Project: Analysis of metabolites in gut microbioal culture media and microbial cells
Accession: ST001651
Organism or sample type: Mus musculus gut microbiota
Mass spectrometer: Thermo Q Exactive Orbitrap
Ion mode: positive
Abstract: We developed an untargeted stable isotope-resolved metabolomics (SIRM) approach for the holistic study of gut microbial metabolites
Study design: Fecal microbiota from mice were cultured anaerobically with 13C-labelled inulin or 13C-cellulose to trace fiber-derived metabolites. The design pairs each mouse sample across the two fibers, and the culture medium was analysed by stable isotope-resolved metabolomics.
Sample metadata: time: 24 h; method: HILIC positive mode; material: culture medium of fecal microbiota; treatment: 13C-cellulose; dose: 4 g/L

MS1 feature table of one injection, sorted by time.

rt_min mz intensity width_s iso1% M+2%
2.06 149.1816 9.2e5 11 - -
2.06 193.1989 8.6e5 9 - -
2.06 235.2002 8.5e5 19 - -
2.06 352.3549 8.5e5 7 - -
2.06 326.2822 8.4e5 6 - -
2.06 392.3497 8.3e5 14 - -
2.06 318.2938 7.8e5 6 - -
2.06 301.2160 6.5e5 14 - -
2.06 346.3170 6.2e5 10 - -
2.06 283.0472 6.2e5 10 - -
2.06 270.2820 5.0e5 9 - -
2.09 348.3328 4.9e6 11 38 -
2.09 297.0821 4.4e6 10 - -
2.09 295.1073 4.3e6 11 23 -
2.09 301.2682 4.0e6 9 - -
2.09 281.0507 4.0e6 11 - -
2.09 287.2213 3.9e6 9 - -
2.09 320.3015 3.8e6 9 - -
2.09 343.2608 3.8e6 16 - -
2.09 445.1191 3.7e6 10 36 -
2.09 266.2505 3.6e6 10 - -
2.09 295.2264 3.2e6 14 - -
2.09 512.1584 3.1e6 11 - -
2.09 269.2110 3.0e6 11 - -
2.09 255.1588 2.8e6 11 - -
2.09 292.2572 2.6e6 16 - -
2.09 406.2944 2.6e6 10 - -
2.09 283.2576 2.6e6 7 - -
2.09 347.3294 2.4e6 9 - -
2.09 319.2981 1.9e6 7 - -
2.09 371.1007 1.9e6 11 - -
2.09 384.2120 1.8e6 9 - -
2.09 206.2022 1.7e6 20 - -
2.09 528.1561 1.6e6 13 - -
2.09 146.1262 1.5e6 21 - -
2.09 410.2285 1.3e6 10 - -
2.09 270.2452 1.3e6 19 - -
2.09 282.2728 1.2e6 10 - -
2.09 394.3656 1.1e6 13 - -
2.09 272.1852 1.1e6 10 - -
2.09 190.1797 1.0e6 10 - -
2.09 464.1262 9.9e5 6 - -
2.09 359.0280 9.7e5 11 - -
2.09 167.0553 8.8e5 6 - -
2.09 76.0218 8.4e5 11 - -
2.09 345.2587 7.5e5 9 - -
2.09 407.3407 7.2e5 7 - -
2.09 323.2345 7.1e5 14 - -
2.09 72.0717 7.0e5 9 - -
2.11 267.2627 5.3e6 9 - -
2.11 225.1887 4.8e6 11 - -
2.11 672.1983 3.9e6 13 61 40
2.11 325.2502 3.7e6 14 - -
2.11 130.1314 3.7e6 16 - -
2.11 160.1693 3.6e6 11 - -
2.11 119.1438 3.4e6 9 - -
2.11 66.4639 3.2e6 13 - -
2.11 164.1368 3.1e6 13 - -
2.11 145.1503 3.1e6 13 - -
2.11 176.1642 3.1e6 13 - -
2.11 191.1831 3.1e6 14 - -
2.11 132.1471 3.0e6 19 - -
2.11 373.2730 2.9e6 17 41 -
2.11 326.2626 2.7e6 19 - -
2.11 209.1938 2.7e6 13 - -
2.11 299.0614 2.6e6 11 - -
2.11 663.4521 2.5e6 13 47 -
2.11 194.1748 2.5e6 11 - -
2.11 161.1452 2.5e6 16 - -
2.11 67.7976 2.5e6 13 - -
2.11 163.1608 2.5e6 10 - -
2.11 128.1158 2.5e6 17 - -
2.11 158.1538 2.2e6 24 - -
2.11 148.1418 2.2e6 16 - -
2.11 113.0970 2.2e6 17 - -
2.11 586.1770 2.2e6 13 59 -
2.11 758.2200 2.2e6 14 61 47
2.11 283.0301 2.1e6 13 - -
2.11 181.1713 2.1e6 10 - -
2.11 166.1524 2.1e6 11 - -
2.11 362.3025 2.0e6 11 - -
2.11 115.1126 2.0e6 20 - -
2.11 389.1110 2.0e6 10 - -
2.11 173.1727 1.9e6 11 - -
2.11 149.0448 1.9e6 10 - -
2.11 232.2452 1.9e6 9 - -
2.11 104.1251 1.7e6 13 - -
2.11 206.1748 1.7e6 11 - -
2.11 513.1597 1.7e6 11 - -
2.11 384.7711 1.7e6 9 - -
2.11 178.1799 1.7e6 14 - -
2.11 124.0854 1.6e6 13 - -
2.11 147.1660 1.6e6 13 - -
2.11 399.2497 1.6e6 9 - -
2.11 289.2370 1.6e6 6 - -
2.11 664.4894 1.5e6 10 - -
2.11 311.2211 1.5e6 16 - -
2.11 307.2398 1.5e6 13 - -
2.11 389.2678 1.5e6 11 - -
2.11 134.1627 1.5e6 13 - -
2.11 341.0170 1.5e6 9 - -
2.11 540.1596 1.4e6 10 - -
2.11 341.2451 1.4e6 17 - -
2.11 312.2468 1.4e6 17 - -
2.11 189.1675 1.4e6 14 - -
2.11 116.1249 1.4e6 11 - -
2.11 291.2449 1.3e6 14 - -
2.11 237.2159 1.3e6 10 - -
2.11 74.0864 1.3e6 10 - -
2.11 235.2054 1.3e6 9 - -
2.11 249.2524 1.2e6 7 - -
2.11 438.3784 1.2e6 10 - -
2.11 180.1316 1.1e6 7 - -
2.11 422.3218 1.1e6 11 - -
2.11 195.1506 1.1e6 24 - -
2.11 188.1916 1.0e6 19 - -
2.11 102.1094 1.0e6 13 - -
2.11 344.2923 1.0e6 10 - -
2.11 74.0874 1.0e6 10 - -
2.11 141.1190 9.8e5 20 - -
2.11 482.4047 9.8e5 9 - -
2.11 330.0315 9.5e5 9 - -
2.11 66.5751 9.4e5 10 - -
2.11 285.0092 9.4e5 7 - -
2.11 205.1626 9.1e5 20 - -
2.11 225.0427 9.0e5 11 - -
2.11 542.5134 8.8e5 14 - -
2.11 221.2211 8.5e5 14 - -
2.11 355.0689 8.5e5 10 - -
2.11 126.1001 8.1e5 16 - -
2.11 147.0643 8.1e5 17 - -
2.11 236.2400 7.4e5 17 - -
2.11 315.0924 7.4e5 7 - -
2.11 131.1436 7.2e5 10 - -
2.11 159.1659 7.1e5 7 - -
2.11 67.9087 6.9e5 10 - -
2.11 500.3785 6.8e5 7 - -
2.13 350.3484 4.2e6 10 - -
2.13 347.2921 4.0e6 13 - -
2.13 365.3308 3.8e6 9 - -
2.13 345.2765 3.5e6 16 - -
2.13 348.3045 3.3e6 10 - -
2.13 524.3433 3.1e6 9 - -
2.13 182.1474 3.1e6 13 - -
2.13 430.2429 2.9e6 10 - -
2.13 214.1436 2.9e6 10 - -
2.13 223.1733 2.7e6 19 - -
2.13 447.2819 2.7e6 7 - -
2.13 556.5292 2.6e6 16 43 -
2.13 143.1347 2.4e6 19 - -
2.13 298.0595 2.3e6 10 - -
2.13 363.3152 2.0e6 10 - -
2.13 376.2225 2.0e6 7 - -
2.13 250.2192 1.9e6 16 - -
2.13 322.3170 1.9e6 9 - -
2.13 87.0906 1.7e6 11 - -
2.13 443.3807 1.6e6 7 - -
2.13 442.3362 1.5e6 7 - -
2.13 133.1233 1.5e6 21 - -
2.13 355.2624 1.5e6 17 - -
2.13 637.3038 1.5e6 11 44 -
2.13 349.3451 1.4e6 9 - -
2.13 241.1838 1.4e6 10 - -
2.13 224.1852 1.4e6 14 - -
2.13 417.0848 1.3e6 14 - -
2.13 171.1570 1.3e6 16 - -
2.13 590.2999 1.2e6 7 - -
2.13 348.2741 1.2e6 6 - -
2.13 299.2442 1.2e6 17 - -
2.13 291.1731 1.2e6 6 - -
2.13 357.0487 1.1e6 6 - -
2.13 342.2572 1.1e6 11 - -
2.13 162.1849 1.1e6 9 - -
2.13 680.4786 1.0e6 14 - -
2.13 359.2555 9.6e5 16 - -
2.13 316.0161 9.3e5 9 - -
2.13 298.0816 8.9e5 7 - -
2.13 390.3338 8.4e5 14 - -
2.13 360.2868 8.3e5 13 - -
2.13 118.1041 8.1e5 20 - -
2.13 319.1648 7.7e5 13 - -
2.13 332.2793 7.6e5 16 - -
2.13 199.1692 7.2e5 16 - -
2.13 388.3181 7.1e5 14 - -
2.13 299.1605 6.9e5 11 - -
2.13 319.2263 6.7e5 17 - -
2.13 357.3035 6.6e5 13 - -
2.13 120.1197 5.4e5 13 - -
2.16 364.3181 5.1e6 10 - -
2.16 236.1279 4.6e6 9 - -
2.16 365.1814 3.2e6 7 - -
2.16 316.2477 1.8e6 7 - -
2.16 570.5447 1.6e6 16 - -
2.16 273.1802 1.6e6 9 - -
2.16 218.1020 1.4e6 23 - -
2.16 378.2973 1.3e6 11 - -
2.16 268.2298 1.3e6 20 - -
2.16 224.0627 1.1e6 11 - -
2.16 324.1914 8.2e5 9 - -
2.16 225.0602 7.4e5 11 - -
2.16 384.3499 6.2e5 7 - -
2.18 154.0862 4.3e6 10 - -
2.18 421.3167 3.3e6 11 - -
2.18 284.0439 2.1e6 7 - -
2.18 204.1505 1.8e6 7 - -
2.18 266.0878 1.8e6 7 - -
2.18 356.2175 1.7e6 9 - -
2.18 245.1857 1.6e6 10 - -
2.18 126.0915 1.6e6 11 - -
2.18 272.2611 1.5e6 11 - -
2.18 361.2714 1.5e6 11 - -
2.18 449.3478 1.5e6 13 - -
2.18 384.2952 1.5e6 7 - -
2.18 346.2889 1.4e6 13 - -
2.18 291.2530 1.4e6 10 - -
2.18 266.2142 1.3e6 19 - -
2.18 370.2330 1.3e6 7 - -
2.18 308.2792 1.2e6 10 - -
2.18 340.2695 1.2e6 10 - -
2.18 226.1799 1.1e6 7 - -
2.18 254.2505 1.1e6 19 - -
2.18 244.1906 1.1e6 9 - -
2.18 149.1324 9.2e5 17 - -
2.18 352.3053 9.2e5 9 - -
2.18 446.3752 9.2e5 17 - -
2.18 344.2733 9.0e5 16 - -
2.18 267.1713 8.9e5 11 - -
2.18 284.2246 8.3e5 16 - -
2.18 394.3524 8.2e5 9 - -
2.18 279.2167 8.0e5 7 - -
2.18 280.2572 6.7e5 19 - -
2.21 267.1224 4.0e6 9 - -
2.21 307.2011 4.0e6 7 - -
2.21 301.2594 3.8e6 9 - -
2.21 439.2906 2.8e6 9 - -
2.21 310.1181 2.6e6 7 - -
2.21 375.2889 2.3e6 9 - -
2.21 303.1701 2.1e6 13 - -
2.21 400.2902 1.9e6 9 - -
2.21 285.1441 1.7e6 9 - -
2.21 238.1346 1.7e6 9 - -
2.21 123.1170 1.7e6 16 - -
2.21 370.2794 1.6e6 6 - -
2.21 326.2532 1.5e6 7 - -
2.21 191.1792 1.5e6 10 - -
2.21 259.1112 1.3e6 7 - -
2.21 213.1483 1.3e6 10 - -
2.21 414.3056 1.2e6 7 - -
2.21 315.1950 1.1e6 14 - -
2.21 363.2871 1.1e6 13 - -
2.21 296.1968 1.1e6 7 - -
2.21 253.1792 1.1e6 11 - -
2.21 302.2324 1.1e6 7 - -
2.21 309.2058 1.1e6 17 - -
2.21 491.2311 1.0e6 6 - -
2.21 386.3659 1.0e6 9 - -
2.21 444.3163 9.7e5 6 - -
2.21 485.3574 9.6e5 6 - -
2.21 342.2387 9.4e5 7 - -
2.21 445.3666 8.4e5 19 - -
2.21 267.1588 8.2e5 6 - -
2.21 147.1168 7.9e5 6 - -
2.21 558.3385 7.6e5 6 - -
2.21 97.0653 7.5e5 7 - -
2.21 371.2829 7.3e5 6 - -
2.21 291.1951 7.1e5 19 - -
2.21 221.1578 7.0e5 13 - -
2.23 190.0895 3.6e6 7 - -
2.23 165.0910 3.3e6 13 - -
2.23 105.0703 3.2e6 10 - -
2.23 243.1828 3.2e6 10 - -
2.23 279.1588 3.1e6 10 - -
2.23 356.2639 2.7e6 9 - -
2.23 289.2957 2.4e6 7 - -
2.23 200.1281 2.3e6 9 - -
2.23 121.0650 2.2e6 10 - -
2.23 386.2741 2.0e6 7 - -
2.23 283.1173 2.0e6 9 - -
2.23 309.2268 1.9e6 7 - -
2.23 152.0706 1.8e6 13 - -
2.23 247.2267 1.7e6 7 - -
2.23 119.0494 1.7e6 10 - -
2.23 121.1014 1.7e6 10 - -
2.23 312.2377 1.6e6 6 - -
2.23 195.1379 1.6e6 14 - -
2.23 125.0963 1.5e6 13 - -
2.23 288.2530 1.4e6 20 - -
2.23 205.0859 1.4e6 7 - -
2.23 354.2017 1.4e6 9 - -
2.23 251.1638 1.3e6 11 - -
2.23 282.1811 1.2e6 6 - -
2.23 403.1746 1.2e6 6 - -
2.23 153.1274 1.1e6 11 - -
2.23 219.1955 1.1e6 6 - -
2.23 127.1120 1.1e6 10 - -
2.23 139.1117 1.1e6 11 - -
2.23 269.1743 1.0e6 11 - -
2.23 135.1169 9.9e5 9 - -
2.23 235.1688 9.4e5 7 - -
2.23 141.0910 8.4e5 14 - -
2.23 223.1689 7.7e5 6 - -
2.25 223.0964 5.0e6 9 - -
2.25 251.1852 4.7e6 6 - -
2.25 273.3008 3.9e6 7 - -
2.25 123.0807 3.8e6 10 - -
2.25 342.2482 3.5e6 7 - -
2.25 109.1015 3.3e6 10 - -
2.25 222.0582 2.9e6 4 - -
2.25 295.2113 2.9e6 7 - -
2.25 211.1331 2.8e6 14 - -
2.25 222.1123 2.7e6 9 - -
2.25 224.1278 2.7e6 19 - -
2.25 287.1500 2.4e6 6 - -
2.25 237.1843 2.0e6 7 - -
2.25 385.2440 1.8e6 7 - -
2.25 263.1960 1.8e6 6 - -
2.25 252.0720 1.6e6 10 - -
2.25 380.3133 1.6e6 10 - -
2.25 607.3800 1.6e6 6 - -
2.25 321.2853 1.5e6 10 - -
2.25 322.1758 1.5e6 10 - -
2.25 209.1535 1.4e6 11 - -
2.25 155.1066 1.3e6 11 - -
2.25 111.0808 1.3e6 11 - -
2.25 325.2218 1.3e6 6 - -
2.25 167.1066 1.2e6 20 - -
2.25 282.2089 1.2e6 11 - -
2.25 272.2975 1.2e6 6 - -
2.25 169.0859 1.1e6 10 - -
2.25 181.1222 1.1e6 13 - -
2.25 365.3029 1.1e6 10 - -
2.25 319.1897 1.1e6 24 - -
2.25 143.1067 9.9e5 26 - -
2.25 115.0756 9.8e5 13 - -
2.25 151.1117 9.6e5 6 - -
2.25 101.0601 9.6e5 11 - -
2.25 169.1222 9.1e5 16 - -
2.25 227.1276 9.0e5 11 - -
2.25 197.1535 8.9e5 10 - -
2.25 225.1484 8.7e5 13 - -
2.25 207.1379 8.5e5 7 - -
2.25 237.1480 7.2e5 7 - -
2.25 69.0707 7.2e5 17 - -
2.25 131.1073 7.0e5 29 - -
2.25 85.0654 6.7e5 11 - -
2.25 116.0886 6.6e5 9 - -
2.28 237.1695 4.8e6 7 - -
2.28 281.1956 4.7e6 7 - -
2.28 231.1701 3.9e6 10 - -
2.28 328.2226 3.3e6 9 - -
2.28 328.2326 2.3e6 7 - -
2.28 635.3379 2.2e6 6 - -
2.28 302.1960 2.0e6 7 - -
2.28 222.1971 1.9e6 24 - -
2.28 372.2588 1.8e6 6 - -
2.28 298.2221 1.7e6 6 - -
2.28 142.0264 1.5e6 14 - -
2.28 576.3490 1.5e6 7 - -
2.28 304.1320 1.5e6 6 - -
2.28 271.1649 1.4e6 11 - -
2.28 163.1330 1.4e6 9 - -
2.28 240.2077 1.3e6 10 - -
2.28 252.2349 1.1e6 21 - -
2.28 153.0910 1.1e6 16 - -
2.28 162.1212 1.0e6 14 - -
2.28 222.1696 8.0e5 14 - -
2.28 220.1816 7.4e5 14 - -
2.28 265.1544 6.3e5 7 - -
2.30 426.3204 5.3e6 6 28 -
2.30 188.1280 5.2e6 11 - -
2.30 253.1653 4.1e6 7 - -
2.30 267.1799 3.8e6 6 - -
2.30 265.2383 3.4e6 7 - -
2.30 257.1493 2.9e6 7 - -
2.30 449.2053 2.5e6 7 - -
2.30 283.2489 2.4e6 14 - -
2.30 288.1909 2.4e6 6 - -
2.30 720.3654 2.0e6 7 - -
2.30 319.2698 1.9e6 6 - -
2.30 314.1705 1.9e6 7 - -
2.30 358.1756 1.8e6 10 - -
2.30 408.2235 1.7e6 6 - -
2.30 300.2013 1.7e6 7 - -
2.30 334.2804 1.6e6 6 - -
2.30 284.2065 1.6e6 6 - -
2.30 344.2273 1.5e6 7 - -
2.30 514.2857 1.5e6 7 - -
2.30 475.2211 1.5e6 7 - -
2.30 328.1862 1.4e6 7 - -
2.30 257.1787 1.3e6 7 - -
2.30 447.2263 1.2e6 6 - -
2.30 239.1683 1.2e6 16 - -
2.30 239.1387 1.1e6 24 - -
2.30 218.1386 1.1e6 9 - -
2.30 266.1385 1.1e6 6 - -
2.30 259.1647 1.1e6 11 - -
2.30 307.1647 1.0e6 6 - -
2.30 378.2129 9.6e5 6 - -
2.30 147.1017 9.5e5 6 - -
2.30 302.2066 7.4e5 6 - -
